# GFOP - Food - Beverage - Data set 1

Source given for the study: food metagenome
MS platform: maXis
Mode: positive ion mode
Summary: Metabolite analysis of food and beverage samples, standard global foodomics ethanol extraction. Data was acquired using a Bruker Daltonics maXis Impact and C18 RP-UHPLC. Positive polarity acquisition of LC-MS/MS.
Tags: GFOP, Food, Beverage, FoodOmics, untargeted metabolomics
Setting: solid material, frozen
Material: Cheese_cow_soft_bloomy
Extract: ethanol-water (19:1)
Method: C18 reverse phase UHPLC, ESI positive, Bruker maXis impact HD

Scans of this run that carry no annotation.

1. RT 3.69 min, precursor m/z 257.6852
70.0642:24 86.0956:100 112.0859:36 115.0847:23 116.0680:14 156.1110:13 158.0896:25 175.1162:89 183.1474:13 185.1020:20 211.1406:12 225.1684:11 229.1501:22 253.1618:49

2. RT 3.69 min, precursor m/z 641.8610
147.0742:21 173.1259:13 201.1205:7 227.0994:6 244.1254:100 245.1285:14

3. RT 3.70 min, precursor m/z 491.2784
70.0649:10 129.0995:5 136.0732:42 229.1511:100 230.1537:15 235.1404:17

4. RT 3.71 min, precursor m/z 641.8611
147.0739:23 173.1262:13 201.1201:6 216.0952:4 227.0986:6 244.1254:100 245.1287:13

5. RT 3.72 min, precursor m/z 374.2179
70.0640:22 84.0432:12 84.0801:16 86.0947:17 110.0697:16 119.0470:13 129.0996:100 132.1000:13 136.0732:80 243.1320:13 256.1599:12 292.1609:21 340.1788:16 357.2114:11

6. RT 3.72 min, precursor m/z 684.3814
86.0958:7 213.0837:5 215.1355:14 230.1101:100 231.1136:12 243.1305:85 244.1329:11 329.1767:7 356.2128:48 357.2153:11 427.2849:6 455.2794:11 681.3107:21 682.3152:9

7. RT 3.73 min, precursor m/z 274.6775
70.0650:26 86.0955:100 112.0853:39 115.0852:24 116.0691:16 120.0789:39 156.1108:16 158.0905:25 175.1165:91 185.1009:27 253.1623:60 262.1515:13 263.1357:18 271.1728:15

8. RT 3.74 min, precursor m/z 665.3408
136.0735:75 240.0943:46 242.1464:41 243.1307:64 249.1561:100 258.1046:30 260.1569:35 277.1508:68 354.1613:20 371.1869:23 372.1736:20 389.1979:19 406.1908:28 665.3405:18

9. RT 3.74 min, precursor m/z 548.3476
86.0957:8 175.1170:9 199.1780:16 227.1727:6 253.1622:9 305.1562:19 306.1596:4 322.1835:5 366.2451:4 383.2712:6 401.2814:47 402.2839:11 418.2383:4 548.3470:100

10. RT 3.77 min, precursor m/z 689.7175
129.1006:9 147.0746:22 173.1263:24 201.1209:11 226.1161:13 227.1010:8 244.1261:100 245.1288:13 354.2081:11 425.2463:10 470.7708:6 504.2393:8 514.2756:6 524.3119:12

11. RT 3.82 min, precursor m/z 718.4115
169.1318:32 185.1640:22 197.1266:18 213.1568:17 226.1174:21 244.1273:100 245.1228:18 310.2109:13 341.1788:35 514.2758:15 524.3165:20 607.3002:37 698.4014:38 699.4039:15

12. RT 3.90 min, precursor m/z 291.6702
86.0947:7 103.0526:18 112.0858:4 120.0793:100 121.0817:9 175.1168:15 185.1002:4 253.1628:9 288.1991:21

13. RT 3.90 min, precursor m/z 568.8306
70.0651:13 129.1007:16 136.0740:24 169.1317:57 197.1273:23 213.0840:18 217.1309:13 226.1165:32 230.1109:100 243.1326:12 328.2203:30 338.1308:16 339.1978:22 468.2406:31

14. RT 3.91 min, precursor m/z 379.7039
70.0641:7 72.0808:7 86.0956:7 120.0790:100 121.0838:9 129.1020:4 132.1005:6 136.0728:10 169.0956:4 197.1271:5 219.1495:9 245.1097:9 253.1604:5 279.1673:11

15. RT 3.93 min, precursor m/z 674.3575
120.0791:23 129.1007:21 143.1149:20 169.0947:27 217.1302:100 227.0987:39 245.1245:46 326.1662:30 467.2482:43 467.7496:29 589.3057:56 589.8082:44 590.3099:19 674.3559:23

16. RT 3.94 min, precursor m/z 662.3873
86.0956:2 136.0737:2 200.1364:13 228.1310:11 253.1622:4 261.1411:2 305.1566:4 341.2128:3 418.2399:2 497.3120:3 515.3224:18 516.3235:5 645.3621:3 662.3876:100

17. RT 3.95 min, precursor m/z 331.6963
86.0953:61 110.0213:23 112.0849:33 113.1053:34 120.0782:52 141.0997:71 155.1150:37 166.0830:34 175.1159:64 253.1611:64 263.1347:19 288.1974:100 305.1548:65 322.1808:84

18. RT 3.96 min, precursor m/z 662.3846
120.0785:11 136.0725:13 141.0995:11 169.0940:21 199.1049:10 200.1363:17 227.0984:21 228.1303:11 344.1750:61 345.1790:13 515.3210:20 659.3267:22 660.3310:11 662.3855:100

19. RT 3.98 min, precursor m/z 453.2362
86.0950:38 102.0531:40 157.0577:50 175.1156:34 199.0675:45 200.1356:54 216.0936:68 226.0783:30 244.0877:47 253.1611:46 288.1974:53 305.1552:64 322.1813:98 435.2632:100

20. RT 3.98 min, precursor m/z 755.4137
198.1200:10 226.1142:54 355.1541:73 356.1573:13 426.2265:9 454.2208:46 455.2236:11 525.2565:22 568.2877:9 585.3123:100 586.3149:33 624.3222:30 625.3254:11 755.4138:18

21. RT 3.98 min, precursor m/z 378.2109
70.0648:11 86.0951:41 102.0531:11 115.0843:37 132.0991:22 143.1152:71 198.1194:43 226.1141:100 227.1177:9 230.1099:15 258.1022:20 338.1248:9 355.1545:54 356.1564:10

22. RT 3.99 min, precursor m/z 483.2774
70.0638:12 86.0940:10 126.0539:7 183.1446:29 211.1404:26 215.1344:100 216.1365:13 230.1084:10 294.1744:10 308.1908:17 312.1870:9 391.2268:10 409.2372:14 426.2620:9

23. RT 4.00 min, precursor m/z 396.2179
84.0435:56 86.0954:49 102.0535:31 120.0789:32 155.1157:27 175.1164:56 181.0581:49 183.1103:49 200.1366:35 253.1624:50 288.1988:71 294.1405:54 305.1564:73 322.1822:100

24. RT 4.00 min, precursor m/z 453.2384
86.0956:47 102.0532:39 157.0584:49 175.1162:37 181.0582:31 199.0681:43 200.1366:55 216.0945:66 244.0885:43 253.1625:45 288.1987:53 305.1566:66 322.1826:100 435.2645:92

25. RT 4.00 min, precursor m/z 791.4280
244.0896:5 253.1618:1 305.1558:2 339.1623:1 357.1715:5 358.1744:1 418.2376:1 626.3504:2 644.3633:7 645.3648:3 662.3890:2 773.4186:1 774.4081:1 791.4283:100

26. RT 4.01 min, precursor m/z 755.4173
198.1208:13 226.1152:69 355.1560:87 356.1584:17 454.2227:53 455.2263:11 525.2598:21 568.2901:9 585.3146:100 586.3178:33 596.3320:9 624.3252:29 625.3276:10 755.4187:15

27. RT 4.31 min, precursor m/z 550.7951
70.0663:15 136.0765:37 155.0824:29 183.1505:22 213.0884:18 217.1347:22 230.1150:100 231.1181:13 235.1453:20 245.1303:18 252.1364:17 337.2252:42 365.2203:24 399.2046:11

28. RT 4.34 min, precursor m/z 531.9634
70.0665:9 120.0814:100 129.1033:34 141.1037:15 169.0984:17 186.1248:14 199.1096:15 217.1350:27 219.1501:52 227.1043:30 245.1299:12 247.1454:22 326.1731:12 516.7920:9

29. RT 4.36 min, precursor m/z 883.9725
147.0775:9 173.1300:18 201.1244:55 217.1356:8 244.1310:100 245.1320:22 300.1939:61 301.1976:10 463.2564:12 652.3465:14 652.8478:9 733.8784:9 734.3817:8 883.9714:21

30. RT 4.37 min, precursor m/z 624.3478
86.0974:16 183.1143:30 201.1249:100 202.1282:10 211.1094:10 228.1359:13 229.1202:35 244.0943:17 322.1898:16 358.1390:10 435.2743:13 540.0093:9 548.3591:9 622.0328:91

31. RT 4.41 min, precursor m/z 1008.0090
183.1509:16 205.0997:5 211.1467:22 212.1050:11 318.1859:8 325.1903:15 415.2383:47 416.2406:15 422.2422:5 535.3271:6 546.2778:6 905.4603:6 951.4637:5 1008.0104:100

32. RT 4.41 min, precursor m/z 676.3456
104.0540:8 120.0818:12 166.0871:10 181.0987:8 213.1246:12 217.1353:16 226.1569:21 245.1306:11 263.1411:100 264.1449:19 326.1729:8 376.1716:17 389.2213:8 676.3451:10

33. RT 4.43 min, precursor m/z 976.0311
120.0817:8 217.1352:13 219.1516:15 245.1299:8 247.1454:22 318.1833:12 694.8790:14 695.3798:10 816.9402:28 817.4416:25 817.9428:14 852.4598:14 852.9612:13 976.0294:100

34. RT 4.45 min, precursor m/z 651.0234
120.0819:100 121.0852:10 129.1033:12 141.1036:16 169.0988:20 199.1097:16 217.1356:35 219.1512:90 220.1547:14 227.1047:37 245.1307:16 247.1464:45 248.1496:8 326.1741:20

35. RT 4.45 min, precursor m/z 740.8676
166.0890:9 185.0934:14 217.1357:26 226.1572:22 233.0983:20 245.1307:14 261.0928:10 263.1414:100 264.1442:20 326.1738:8 610.8222:8 611.3286:9 633.3445:8 714.3878:14

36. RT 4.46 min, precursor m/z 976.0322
120.0818:10 217.1353:23 219.1508:20 245.1307:10 247.1460:31 318.1841:17 694.8763:14 695.3828:10 816.9427:29 817.4456:24 817.9434:14 852.4612:17 852.9645:14 976.0309:100

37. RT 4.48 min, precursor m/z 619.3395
120.0820:75 169.0992:13 204.1363:14 217.1357:33 219.1512:100 220.1543:15 227.1048:37 245.1310:20 247.1465:57 326.1743:31 351.2065:24 460.7516:19 496.2715:13 540.0111:13

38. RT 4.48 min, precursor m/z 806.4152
141.1037:12 169.0989:23 199.1100:10 227.1050:49 265.1570:10 316.1691:13 326.1745:42 491.2547:83 492.2579:24 542.2662:14 613.3400:10 638.3235:12 641.3350:23 806.4152:100

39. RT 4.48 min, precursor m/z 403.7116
70.0666:7 103.0555:5 120.0817:100 121.0854:9 141.1037:25 166.0875:22 169.0992:27 199.1097:17 217.1360:21 227.1053:21 245.1308:14 298.1573:18 316.1666:8 326.1721:5

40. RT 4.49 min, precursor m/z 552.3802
70.0667:5 86.0974:5 183.1510:37 184.1544:5 211.1461:51 212.1494:7 229.1568:100 230.1599:14 324.2307:12 342.2417:8 439.2950:5 552.3805:15

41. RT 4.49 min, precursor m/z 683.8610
120.0819:70 129.1033:23 169.0992:18 169.1352:19 217.1361:36 219.1512:100 220.1547:19 227.1051:34 245.1306:23 247.1465:80 318.1839:18 326.1746:27 525.2750:20 560.7922:19

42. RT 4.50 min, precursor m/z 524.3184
86.0977:11 119.0503:5 136.0770:100 137.0803:9 240.1001:5 249.1621:27 250.1651:5 258.1104:11 271.1793:8 277.1576:7 288.2061:8 371.1963:8 401.2915:10 514.3754:8

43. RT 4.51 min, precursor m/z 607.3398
136.0769:16 155.0833:13 183.1510:13 185.1668:16 213.0889:14 213.1618:15 217.1357:11 230.1158:100 231.1189:11 245.1315:10 252.1368:10 337.2265:30 365.2219:19 399.2065:8

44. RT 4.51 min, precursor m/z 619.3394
120.0821:99 136.0768:39 185.1669:47 213.1621:29 217.1358:57 219.1511:100 227.1051:40 230.1160:90 245.1309:32 247.1467:62 326.1744:36 351.2067:27 477.9928:25 540.0102:58

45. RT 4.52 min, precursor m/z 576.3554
86.0976:28 155.0830:19 183.1515:27 211.1462:17 231.1731:40 342.2057:30 356.2041:16 390.7338:46 391.2353:24 404.7310:100 405.2326:50 410.2558:17 447.2751:24 461.2738:20

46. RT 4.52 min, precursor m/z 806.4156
141.1043:18 169.0989:29 199.1104:18 227.1048:69 245.1300:13 265.1578:15 316.1679:16 326.1750:53 491.2532:88 492.2578:27 542.2645:15 638.3236:15 641.3359:20 806.4153:100

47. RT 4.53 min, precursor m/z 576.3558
86.0978:32 155.0832:24 183.1514:32 211.1464:17 231.1731:36 342.2065:37 356.2044:17 390.7335:47 391.2352:25 404.7309:100 405.2320:50 410.2554:20 447.2753:22 461.2732:18

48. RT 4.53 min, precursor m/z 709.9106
86.0972:28 120.0819:100 129.1036:57 216.1370:47 226.1207:21 245.1887:33 297.1951:18 315.2057:40 354.2166:20 369.2528:23 428.2916:40 524.3248:21 574.3699:23 679.3826:20

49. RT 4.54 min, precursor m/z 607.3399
136.0771:17 155.0837:10 183.1503:12 185.1671:19 213.0879:15 213.1620:19 217.1369:12 230.1158:100 231.1192:10 245.1302:13 337.2264:27 365.2211:20 398.2101:11 511.2947:30

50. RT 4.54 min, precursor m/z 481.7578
120.0818:100 121.0841:10 143.1185:10 199.1103:19 217.1350:33 223.1095:19 227.1052:47 245.1307:25 246.1336:5 268.1680:6 298.1768:10 326.1745:21 374.1758:7 471.2278:13

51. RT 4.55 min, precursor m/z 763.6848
86.0979:32 120.0814:100 129.1037:40 216.0993:35 216.1371:18 226.1223:30 245.1888:34 354.2180:21 530.2979:22 632.3826:27 643.3814:21 681.9150:28 682.4152:22 750.7449:25

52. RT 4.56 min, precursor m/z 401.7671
70.0664:16 110.0725:60 166.0635:18 178.1357:22 183.1510:19 211.1459:10 223.1576:71 224.1606:10 229.1571:17 234.1269:14 251.1526:100 252.1554:16 364.2382:19 376.2011:13

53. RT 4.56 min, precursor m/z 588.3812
86.0977:15 120.0819:20 183.1512:43 211.1463:52 217.1355:58 231.1729:21 245.1309:100 246.1343:16 324.2316:20 358.2159:58 359.2188:15 441.3116:20 471.3011:21 588.3804:38

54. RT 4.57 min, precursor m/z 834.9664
136.0770:63 169.1353:22 181.0988:43 197.1298:20 229.1568:67 258.1099:15 275.1057:18 292.1320:100 293.1354:18 421.1765:66 422.1782:15 624.8828:27 625.3840:25 834.9651:63

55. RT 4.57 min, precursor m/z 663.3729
86.0981:28 101.0728:18 120.0825:100 129.1040:33 183.1511:26 201.1236:18 230.1156:22 233.1682:16 245.1892:39 281.1992:21 299.2106:60 552.2871:22 593.8117:52 594.3122:33

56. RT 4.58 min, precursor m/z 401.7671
70.0665:16 110.0728:47 166.0630:33 178.1354:19 183.1512:10 223.1580:44 229.1574:30 234.1266:29 251.1527:100 252.1564:16 261.1368:14 279.1482:10 364.2384:33 376.2014:20

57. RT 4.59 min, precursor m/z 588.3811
86.0977:13 120.0822:20 183.1513:40 199.1825:13 211.1461:51 217.1361:55 231.1723:17 245.1307:100 246.1349:14 324.2336:18 358.2160:54 441.3116:20 471.3017:21 588.3802:32

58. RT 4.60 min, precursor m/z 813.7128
86.0992:21 101.0719:21 120.0820:100 129.1033:21 136.0773:24 173.1300:22 226.1200:29 245.1885:58 354.2174:36 730.4184:20 732.4364:26 732.9335:17 781.9730:23 782.4714:25

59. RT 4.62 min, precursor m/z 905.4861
217.1359:13 227.1053:30 245.1312:15 268.1685:12 326.1748:36 471.2291:14 491.2553:100 492.2585:28 570.2981:16 735.3788:74 736.3817:34 737.3854:8 740.4052:15 905.4863:51

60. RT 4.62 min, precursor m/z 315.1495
72.0821:11 103.0542:11 120.0824:100 121.0840:11 221.0962:27 228.1045:8 230.0997:11 235.0954:9 241.0938:10 244.1034:8 253.1024:7 260.0954:8 286.1196:15 301.0886:9

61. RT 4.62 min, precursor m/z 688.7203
120.0822:81 129.1036:15 169.0995:26 199.1094:20 217.1358:49 227.1056:44 233.1673:100 234.1688:19 245.1323:25 247.1460:17 261.1630:100 262.1658:18 326.1723:22 360.2319:25

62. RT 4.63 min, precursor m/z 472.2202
86.0978:7 120.0827:35 166.0884:6 199.1847:9 285.1298:12 317.1430:11 326.1479:100 327.1534:8 340.1468:15 349.1514:10 349.6519:6 398.6859:18 399.1864:11 472.2198:18

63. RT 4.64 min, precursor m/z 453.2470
70.0669:14 72.0819:11 120.0822:100 121.0856:11 143.1194:16 166.0881:36 171.1143:12 199.1095:33 217.1358:64 218.1395:10 227.1048:58 245.1312:44 268.1686:13 326.1740:17

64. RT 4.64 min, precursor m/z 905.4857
217.1363:15 227.1051:36 245.1310:15 265.1575:8 268.1686:14 326.1747:37 471.2286:16 491.2554:100 492.2582:27 570.2986:16 735.3785:62 736.3821:29 740.4057:12 905.4853:35

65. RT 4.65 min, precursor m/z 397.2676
70.0672:11 84.0454:17 86.0984:19 130.0517:60 147.0778:40 183.1515:90 184.1539:16 211.1472:100 212.1492:11 306.2203:30 307.2232:9 308.2007:17 324.2308:22 393.2905:8

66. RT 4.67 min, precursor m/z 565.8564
86.0979:21 166.0629:19 183.1515:33 211.1466:49 216.1003:47 217.0846:36 223.1581:19 234.1175:25 251.1530:100 336.2188:16 364.2387:89 365.2408:20 376.2028:31 421.2857:18

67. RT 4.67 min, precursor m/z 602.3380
86.0974:24 101.0724:21 120.0821:100 233.1676:15 245.1884:33 272.1379:14 293.1658:31 307.1641:19 371.1938:61 371.6953:22 403.1806:51 406.7125:42 407.2136:22 585.3245:24

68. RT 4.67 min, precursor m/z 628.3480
150.0601:49 171.1508:39 199.1104:29 199.1460:18 227.1056:51 245.1308:19 249.1295:23 292.1688:18 342.1858:31 455.2704:41 472.2961:20 475.2278:22 583.3305:100 584.3342:35

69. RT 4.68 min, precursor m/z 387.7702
86.0983:13 120.0816:100 121.0856:10 175.1227:6 199.1848:10 227.1777:7 228.1745:5 271.1781:23 272.1813:4 288.2105:5 341.2039:7 384.2608:7

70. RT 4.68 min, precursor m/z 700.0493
70.0663:17 120.0822:100 129.1051:17 183.1497:17 199.1125:18 217.1361:46 227.1068:24 230.1167:22 245.1292:20 267.1525:78 295.1475:57 296.1499:17 326.1750:20 694.8818:20

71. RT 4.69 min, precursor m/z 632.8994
86.0978:42 183.1519:38 211.1468:29 231.1736:61 376.2213:22 398.7505:35 404.7332:28 412.7487:31 447.2773:28 461.2750:100 461.7765:56 503.8196:27 517.8172:39 518.3188:27

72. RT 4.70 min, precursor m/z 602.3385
86.0978:27 101.0724:17 120.0821:100 233.1683:13 245.1888:30 272.1386:15 293.1662:32 307.1647:18 371.1938:48 371.6949:16 403.1814:44 406.7127:29 407.2135:14 585.3242:20

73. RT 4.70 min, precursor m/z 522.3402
130.0516:60 147.0784:76 166.0633:21 183.1518:35 211.1467:43 223.1583:20 234.1274:19 251.1537:100 252.1566:15 260.1639:24 364.2394:78 365.2413:18 376.2033:28 421.2875:14

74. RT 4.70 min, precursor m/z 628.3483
86.0982:36 183.1517:50 211.1472:39 231.1725:64 376.2216:30 398.7500:40 404.7323:44 412.7481:41 447.2775:46 461.2752:100 461.7762:37 503.8190:28 517.8174:36 583.3313:50

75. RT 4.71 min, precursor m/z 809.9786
169.1362:97 197.1313:68 230.1169:83 240.1014:39 258.1118:97 310.2169:35 342.2433:71 437.2096:42 681.4262:85 681.9285:71 682.4298:36 800.9730:59 801.4747:57 809.9788:100

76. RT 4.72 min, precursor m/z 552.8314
86.0980:22 136.0776:91 193.1001:100 194.1031:12 215.1420:11 221.0954:31 243.1376:11 258.1113:17 271.1807:12 288.2074:23 334.1813:9 371.1979:16 401.2926:22 514.3771:18

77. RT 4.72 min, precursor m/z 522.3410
130.0518:56 147.0784:72 166.0635:21 183.1515:34 211.1468:43 223.1586:22 234.1273:21 251.1536:100 252.1561:15 260.1641:22 364.2390:70 365.2419:16 376.2033:27 421.2856:13

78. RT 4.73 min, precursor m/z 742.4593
155.0836:43 183.1517:62 211.1471:84 231.1736:26 284.1433:21 302.1540:25 324.2330:42 399.2077:34 441.3130:100 442.3161:26 484.2984:28 512.2942:35 625.3788:36 742.4582:57

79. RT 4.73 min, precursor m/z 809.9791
169.1352:97 183.1521:40 197.1307:69 230.1171:65 258.1132:100 338.1359:37 342.2419:62 437.2085:44 681.4248:57 681.9272:56 682.4339:45 800.9739:48 801.4786:38 809.9830:67

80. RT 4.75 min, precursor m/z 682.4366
86.0982:52 183.1523:44 185.1678:100 211.1476:41 213.1631:50 231.1742:83 404.7336:40 441.3135:25 461.2764:35 462.2829:36 510.8109:86 511.3118:57 567.3533:50 567.8546:36

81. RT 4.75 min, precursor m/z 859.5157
169.1363:33 197.1316:25 230.1172:38 231.1743:22 258.1125:50 437.2110:22 441.3141:24 615.8806:28 730.9630:43 731.4644:40 850.5106:41 851.0118:43 851.5130:25 859.5162:100

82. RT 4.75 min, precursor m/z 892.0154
136.0782:58 169.1359:20 181.1001:36 183.1526:16 197.1319:19 211.1479:19 275.1072:17 292.1339:100 342.2445:43 421.1784:75 681.4286:37 681.9292:27 730.3881:18 892.0153:100

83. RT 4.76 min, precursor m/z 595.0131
70.0671:17 86.0988:15 132.1046:17 136.0775:100 137.0813:16 169.1361:33 181.0996:47 183.1522:22 197.1318:18 211.1477:12 258.1129:10 275.1070:16 292.1346:59 421.1793:30

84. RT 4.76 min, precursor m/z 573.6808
70.0669:23 86.0985:45 167.0850:25 169.1364:100 183.1528:22 195.0792:31 197.1320:46 212.1060:42 213.0915:24 230.1173:61 231.1735:43 240.1034:39 258.1124:50 338.1399:23

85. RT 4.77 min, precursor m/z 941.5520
136.0779:36 181.1003:20 231.1742:12 292.1341:59 421.1789:47 441.3146:20 730.3882:17 730.9639:19 731.4655:15 825.9661:18 826.4676:16 882.5088:14 883.0107:14 941.5521:100

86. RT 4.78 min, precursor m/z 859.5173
169.1366:45 197.1322:35 230.1177:46 231.1742:28 240.1024:25 258.1130:62 437.2112:29 441.3152:31 615.8807:35 730.9642:48 731.4656:43 850.5117:39 851.0119:40 859.5165:100

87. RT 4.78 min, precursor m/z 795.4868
183.1526:29 199.1115:32 209.0959:29 211.1477:33 227.1069:27 231.1746:54 280.1704:40 308.1661:22 326.1765:35 393.2557:30 439.2630:25 441.3148:36 680.4028:26 795.4872:100

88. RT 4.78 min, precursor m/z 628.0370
86.0985:26 136.0780:100 169.1365:27 181.1007:53 183.1524:15 197.1326:19 231.1744:37 258.1128:13 264.1387:9 275.1076:18 292.1341:76 293.1375:13 421.1789:39 617.3034:10

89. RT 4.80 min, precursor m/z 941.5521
136.0779:40 181.1003:23 231.1741:13 292.1341:63 421.1789:50 441.3148:21 730.3890:18 730.9647:20 731.4658:16 825.9669:19 826.4685:17 882.5096:15 883.0106:15 941.5526:100

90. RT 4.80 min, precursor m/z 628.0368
70.0673:11 86.0984:30 136.0781:100 137.0818:10 169.1367:26 181.1006:54 183.1526:17 197.1324:19 231.1747:38 258.1129:12 275.1074:17 292.1343:77 293.1371:12 421.1794:38

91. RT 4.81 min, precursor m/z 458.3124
70.0672:12 86.0984:10 110.0733:15 166.0640:22 183.1527:25 211.1476:17 223.1589:21 234.1278:19 251.1547:100 252.1576:16 364.2404:71 365.2423:18 376.2046:40 377.2077:12
